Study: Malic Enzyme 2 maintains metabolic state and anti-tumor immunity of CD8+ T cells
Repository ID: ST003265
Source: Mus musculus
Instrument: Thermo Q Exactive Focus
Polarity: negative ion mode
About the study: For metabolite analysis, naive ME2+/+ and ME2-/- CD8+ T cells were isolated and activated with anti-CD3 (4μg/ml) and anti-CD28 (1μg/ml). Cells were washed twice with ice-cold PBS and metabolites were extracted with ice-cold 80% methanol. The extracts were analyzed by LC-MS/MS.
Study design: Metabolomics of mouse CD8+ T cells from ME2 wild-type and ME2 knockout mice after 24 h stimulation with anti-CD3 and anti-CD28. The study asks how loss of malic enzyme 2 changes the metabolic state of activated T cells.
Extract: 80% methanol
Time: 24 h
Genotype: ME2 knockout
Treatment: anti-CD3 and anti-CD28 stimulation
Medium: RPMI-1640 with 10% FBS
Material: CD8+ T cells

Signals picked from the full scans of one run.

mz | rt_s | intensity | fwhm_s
172.977 | 553 | 1.5e5 | 11
146.983 | 554 | 8.3e5 | 21
200.024 | 554 | 3.8e5 | 10
217.012 | 554 | 3.1e5 | 13
419.049 | 554 | 2.6e5 | 8
145.000 | 554 | 2.4e5 | 12
235.014 | 554 | 2.2e5 | 12
441.031 | 554 | 2.1e5 | 10
425.066 | 554 | 1.7e5 | 8
178.949 | 554 | 1.6e5 | 25
218.983 | 555 | 1.5e6 | 14
146.961 | 555 | 1.4e6 | 15
221.013 | 555 | 1.4e6 | 6
232.998 | 555 | 1.3e6 | 16
229.135 | 555 | 8.9e5 | 10
289.102 | 555 | 4.0e5 | 14
115.021 | 555 | 3.5e5 | 15
313.052 | 555 | 3.4e5 | 11
330.118 | 555 | 2.5e5 | 14
375.023 | 555 | 1.8e5 | 10
157.012 | 556 | 1.5e6 | 19
75.009 | 556 | 7.7e5 | 28
286.970 | 556 | 1.5e5 | 14
373.085 | 556 | 2.1e5 | 9
117.056 | 556 | 1.6e5 | 35
172.995 | 557 | 8.0e5 | 20
192.965 | 557 | 2.6e5 | 38
189.041 | 557 | 1.8e5 | 11
157.000 | 557 | 1.5e5 | 13
146.966 | 558 | 1.1e6 | 4
130.088 | 558 | 7.3e5 | 19
115.040 | 558 | 7.2e5 | 17
203.991 | 558 | 4.1e5 | 4
130.051 | 558 | 1.7e5 | 22
205.003 | 558 | 1.5e5 | 19
236.915 | 558 | 1.5e5 | 17
262.990 | 558 | 1.5e5 | 20
88.041 | 559 | 4.6e5 | 20
332.946 | 559 | 1.9e5 | 10
183.016 | 559 | 1.8e5 | 8
